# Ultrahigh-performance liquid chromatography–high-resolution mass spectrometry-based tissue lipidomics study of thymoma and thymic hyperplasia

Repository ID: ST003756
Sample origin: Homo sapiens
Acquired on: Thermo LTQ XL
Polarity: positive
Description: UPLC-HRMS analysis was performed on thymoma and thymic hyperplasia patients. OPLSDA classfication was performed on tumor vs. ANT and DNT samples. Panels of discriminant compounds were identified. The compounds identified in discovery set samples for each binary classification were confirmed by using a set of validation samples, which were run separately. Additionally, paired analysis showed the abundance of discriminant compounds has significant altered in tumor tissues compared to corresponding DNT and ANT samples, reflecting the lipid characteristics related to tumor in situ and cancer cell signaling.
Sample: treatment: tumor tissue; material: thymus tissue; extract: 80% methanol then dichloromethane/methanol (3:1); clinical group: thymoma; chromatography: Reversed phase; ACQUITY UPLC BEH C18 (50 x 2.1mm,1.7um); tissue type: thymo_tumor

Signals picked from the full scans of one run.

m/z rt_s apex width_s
784.552 448 8.6e4 14
768.619 448 7.1e4 6
769.623 448 2.8e4 11
720.573 448 1.9e4 19
748.556 448 1.7e4 10
102.091 449 6.1e4 11
794.569 449 4.1e4 14
612.193 449 1.9e4 8
192.150 449 1.4e4 18
886.630 450 9.7e4 9
802.563 450 1.8e4 18
764.557 450 1.6e4 10
795.680 450 1.4e4 9
603.482 450 1.2e4 13
198.088 451 5.5e4 4
199.963 451 3.6e4 4
429.492 451 2.1e4 15
184.073 451 2.1e4 29
799.842 451 2.1e4 17
702.588 451 1.7e4 7
766.640 451 1.3e4 13
845.623 451 1.9e4 12
189.102 451 1.9e4 20
768.659 451 1.7e4 15
198.654 451 1.6e4 14
718.559 451 1.5e4 13
852.558 451 1.4e4 22
814.559 452 3.3e4 17
837.640 452 3.0e4 6
784.536 452 2.8e4 20
769.545 452 2.1e4 17
250.956 452 1.3e4 8
794.573 453 5.7e4 11
742.609 453 3.2e4 14
199.966 453 3.1e4 8
794.659 453 2.8e4 11
784.563 454 8.7e4 11
742.599 454 4.2e4 13
795.634 454 4.0e4 12
816.587 454 3.6e4 11
904.616 454 2.7e4 9
760.595 454 2.2e4 14
818.566 454 1.8e4 11
794.682 454 1.8e4 8
770.573 454 1.7e4 11
751.532 454 1.6e4 10
742.628 454 1.4e4 4
748.506 454 1.4e4 9
794.641 455 5.3e4 12
804.588 455 4.0e4 14
759.552 455 2.4e4 33
887.564 455 1.4e4 12
855.577 456 4.4e4 18
429.404 456 4.4e4 28
791.552 456 2.1e4 12
758.508 456 1.9e4 16
785.524 456 1.6e4 8
782.592 456 1.6e4 4
784.733 456 1.4e4 5
784.704 456 1.3e4 11
784.662 457 2.6e4 12
311.013 457 2.2e4 25
749.551 457 1.8e4 5
100.512 458 5.9e4 14
836.568 458 2.3e4 16
815.561 458 1.8e4 19
758.647 458 1.6e4 11
818.578 458 1.4e4 6
836.588 458 2.6e4 10
795.577 458 2.6e4 3
811.574 458 2.6e4 7
772.553 458 2.4e4 6
627.534 458 1.3e4 14
758.631 459 2.1e4 6
198.087 460 4.4e4 6
810.680 460 1.7e4 13
137.045 460 1.4e4 21
199.956 461 3.0e4 6
814.612 462 2.8e4 11
835.564 462 2.7e4 5
856.581 462 2.4e4 14
786.614 462 1.9e4 9
725.572 462 1.7e4 5
925.570 462 1.6e4 14
338.332 462 1.3e4 27
838.603 462 1.3e4 11
724.462 463 3.2e4 13
904.616 463 3.0e4 9
758.617 463 1.9e4 8
799.830 463 1.8e4 7
784.654 463 1.6e4 13
800.570 463 1.6e4 12
199.959 464 3.6e4 10
758.607 464 3.3e4 11
724.446 464 2.2e4 10
810.653 464 2.1e4 15
724.437 464 2.0e4 8
706.515 464 2.0e4 6
812.630 464 1.9e4 5
208.653 464 1.9e4 14
966.375 464 1.5e4 7
810.689 464 1.4e4 4
758.632 464 1.3e4 4
724.496 466 9.4e4 9
810.580 466 8.4e4 11
810.632 466 6.1e4 19
810.549 466 2.2e4 22
603.512 466 1.8e4 11
766.600 466 1.3e4 11
181.385 466 1.2e4 15
745.547 466 1.2e4 11
835.552 466 1.2e4 14
198.093 467 5.0e4 5
181.134 467 2.7e4 14
834.520 467 2.5e4 12
769.613 467 2.5e4 9
764.573 467 2.0e4 12
1000.786 467 1.6e4 11
198.173 467 1.4e4 17
709.515 468 1.2e5 11
762.542 468 7.3e4 15
835.635 468 5.9e4 12
834.562 468 5.4e4 10
725.501 468 4.3e4 11
810.564 468 4.3e4 12
199.962 468 3.0e4 5
746.510 468 2.3e4 17
846.635 468 1.6e4 28
724.563 469 1.0e5 12
750.512 469 4.7e4 7
724.593 469 3.6e4 13
724.475 469 3.3e4 18
603.486 469 1.6e4 6
759.540 469 1.4e4 9
810.535 469 1.3e4 16
724.576 470 4.4e4 14
429.510 470 2.1e4 4
495.232 470 2.0e4 26
707.517 470 1.4e4 4
724.675 470 1.3e4 4
750.577 471 6.3e4 12
930.604 471 4.7e4 20
810.641 471 4.3e4 8
680.511 471 4.0e4 8
1046.793 471 4.0e4 11
763.547 471 3.6e4 13
835.646 471 2.9e4 13
792.609 471 2.6e4 7
680.521 471 1.7e4 7
744.626 471 1.5e4 11
608.384 471 1.5e4 15
680.434 471 1.3e4 10
198.091 472 4.9e4 21
751.570 472 4.5e4 14
665.459 472 3.8e4 11
680.458 472 2.9e4 5
607.379 472 2.1e4 12
274.274 472 1.5e4 10
710.519 473 3.1e4 13
773.607 473 2.9e4 14
799.853 473 1.9e4 5
772.621 473 1.5e4 14
784.552 473 3.6e4 9
834.566 473 3.2e4 7
794.572 473 3.0e4 4
810.568 473 2.6e4 12
834.647 473 2.6e4 4
931.608 473 2.5e4 23
784.626 473 2.0e4 16
608.376 473 1.7e4 10
187.638 473 1.5e4 18
304.300 473 1.4e4 6
732.532 473 1.3e4 14
114.066 473 1.2e4 10
658.540 474 5.4e4 11
844.618 474 3.2e4 12
551.310 474 2.4e4 8
100.847 474 1.5e4 8
125.986 474 1.5e4 21
770.576 474 1.5e4 7
618.476 474 1.2e4 4
100.736 475 8.3e4 10
806.604 475 3.1e4 16
750.602 475 1.8e4 11
750.524 476 8.7e4 16
750.569 476 5.8e4 16
889.578 476 2.6e4 9
750.495 476 2.4e4 11
603.505 476 1.2e4 6
862.631 477 9.8e4 19
102.091 477 5.1e4 35
338.342 477 4.5e4 18
429.500 477 2.1e4 12
845.622 477 1.6e4 15
552.310 477 1.3e4 13
750.634 477 1.3e4 7
684.556 477 1.2e4 10
780.552 478 2.7e4 12
794.634 478 2.4e4 7
608.524 478 1.9e4 8
116.070 479 4.1e4 9
170.066 479 2.7e4 12
412.378 479 1.3e4 14
808.604 480 2.8e4 5
719.607 480 2.1e4 10
429.404 481 9.2e4 8
771.590 481 2.4e4 7
583.577 481 6.7e4 6
863.634 481 5.3e4 19
921.857 481 4.5e4 6
576.474 481 3.0e4 6
784.553 481 2.4e4 9
770.578 481 2.1e4 4
1098.012 482 9.5e4 4
560.501 482 7.4e4 5
750.597 482 5.0e4 11
782.590 482 3.0e4 5
794.570 482 2.8e4 11
174.160 482 2.5e4 17
758.614 482 1.7e4 4
382.331 482 1.6e4 27
882.597 482 1.4e4 12
138.055 483 5.3e4 13
836.634 483 4.1e4 7
770.621 483 3.6e4 8
744.608 483 2.7e4 6
674.512 483 2.1e4 11
794.645 483 1.3e4 12
734.494 484 8.1e4 17
538.540 484 4.2e4 8
538.497 484 3.5e4 8
768.626 484 2.3e4 12
538.563 484 2.1e4 5
199.960 485 3.7e4 8
782.606 485 2.0e4 11
1117.909 485 1.5e4 5
756.551 486 6.0e4 11
607.377 486 1.5e4 7
735.053 486 1.3e4 8
838.558 487 8.5e4 17
735.522 487 6.8e4 7
734.859 487 3.5e4 10
734.756 487 2.8e4 15
734.350 487 2.8e4 4
734.286 487 2.7e4 12
734.273 487 2.6e4 8
734.837 487 2.2e4 10
734.208 487 2.1e4 10
734.870 487 2.1e4 13
818.520 487 1.9e4 4
966.384 487 1.9e4 10
740.386 487 1.8e4 7
850.536 487 1.7e4 7
734.225 487 1.5e4 6
241.598 487 1.4e4 10
551.303 487 1.3e4 4
735.439 488 3.2e4 13
772.523 488 3.1e4 16
734.930 488 1.7e4 9
735.773 488 1.4e4 10
198.090 488 7.2e4 9
760.631 488 5.8e4 6
735.500 488 4.4e4 14
734.325 488 2.3e4 10
760.742 488 2.2e4 4
735.039 488 1.8e4 6
734.978 488 1.3e4 5
183.645 489 7.9e4 14
183.896 489 3.6e4 14
163.128 489 3.5e4 7
163.240 489 2.8e4 6
734.899 489 2.4e4 6
183.770 489 2.4e4 11
734.887 489 2.3e4 11
734.915 489 1.8e4 6
735.071 489 1.6e4 9
199.962 490 5.6e4 9
734.776 490 3.3e4 10
734.343 490 2.7e4 11
734.302 490 2.3e4 10
735.147 490 1.7e4 6
735.165 490 1.5e4 5
734.643 491 1.0e5 17
816.563 491 1.0e5 15
734.424 491 5.6e4 9
760.474 491 5.6e4 4
736.556 491 4.8e4 7
734.394 491 4.0e4 7
734.361 491 3.8e4 13
734.796 491 2.7e4 12
734.314 491 2.4e4 11
735.426 491 2.4e4 11
736.510 491 2.2e4 11
731.579 491 2.0e4 8
734.937 491 1.4e4 6
166.019 492 1.1e5 5
166.131 492 7.7e4 5
734.478 492 7.4e4 13
734.660 492 6.8e4 14
734.462 492 5.5e4 11
735.524 492 5.0e4 4
735.640 492 4.7e4 10
735.464 492 3.0e4 11
702.535 492 2.9e4 10
734.336 492 2.2e4 11
735.397 492 1.9e4 10
734.956 492 1.7e4 8
728.826 492 1.2e4 9
760.694 493 6.7e4 8
762.541 493 6.2e4 15
752.562 493 5.6e4 9
762.631 493 3.9e4 6
186.854 493 3.8e4 13
736.889 493 2.2e4 13
734.984 493 1.5e4 9
734.876 493 1.5e4 6
283.451 493 1.3e4 10
792.362 493 1.2e4 17
760.726 494 5.4e4 22
760.442 494 3.8e4 4
760.371 494 3.3e4 7
186.976 494 1.8e4 12
629.497 494 1.7e4 13
198.173 494 1.5e4 18
760.502 495 1.0e5 24
761.501 495 5.8e4 14
761.666 495 4.4e4 24
761.213 495 2.1e4 17
186.983 495 1.5e4 12
761.643 495 8.0e4 9
168.910 495 5.5e4 4
199.965 495 5.2e4 6
761.467 495 4.5e4 11
760.885 495 3.7e4 19
798.540 495 3.3e4 11
799.847 495 3.1e4 11
315.560 495 1.8e4 19
730.577 495 1.7e4 16
756.590 495 1.3e4 14
760.735 496 8.1e4 13
760.450 496 8.1e4 13
169.021 496 5.5e4 9
761.449 496 4.3e4 13
760.869 496 3.5e4 14
760.917 496 2.4e4 15
760.245 496 2.4e4 3
760.071 496 1.8e4 10
761.519 497 9.0e4 9
760.274 497 2.6e4 13
761.334 497 2.1e4 11
876.553 497 2.1e4 23
760.217 497 2.0e4 7
238.144 497 1.8e4 7
761.636 498 9.6e4 15
168.910 498 7.5e4 5
760.317 498 3.8e4 9
760.344 498 3.6e4 10
761.825 498 2.5e4 7
779.558 498 2.5e4 10
761.002 498 2.4e4 9
760.943 498 2.2e4 12
761.176 498 1.8e4 8
198.011 498 1.7e4 17
169.132 498 1.6e4 6
766.714 498 1.5e4 16
765.597 498 1.3e4 15
190.149 499 8.9e4 34
564.534 499 4.5e4 10
190.399 499 4.2e4 33
760.893 499 3.5e4 11
429.509 499 3.5e4 15
760.324 499 3.3e4 20
190.274 499 3.2e4 13
760.861 499 3.0e4 11
760.933 499 2.9e4 12
761.840 499 1.8e4 10
283.548 499 1.4e4 19
760.300 500 2.8e4 17
761.393 500 2.4e4 11
760.959 500 2.1e4 10
764.611 500 1.9e4 8
760.465 501 7.8e4 11
199.960 501 5.2e4 5
730.540 501 3.4e4 10
760.877 501 3.2e4 13
761.709 501 3.2e4 19
760.338 501 3.1e4 16
760.306 501 2.4e4 7
760.979 501 2.1e4 7
761.139 501 1.6e4 5
137.045 501 1.6e4 24
283.645 501 1.3e4 14
760.679 502 9.5e4 20
760.504 502 8.8e4 11
760.359 502 4.6e4 10
760.822 502 4.4e4 12
966.395 502 2.9e4 19
762.513 502 2.8e4 20
651.505 502 2.6e4 10
716.523 502 2.1e4 25
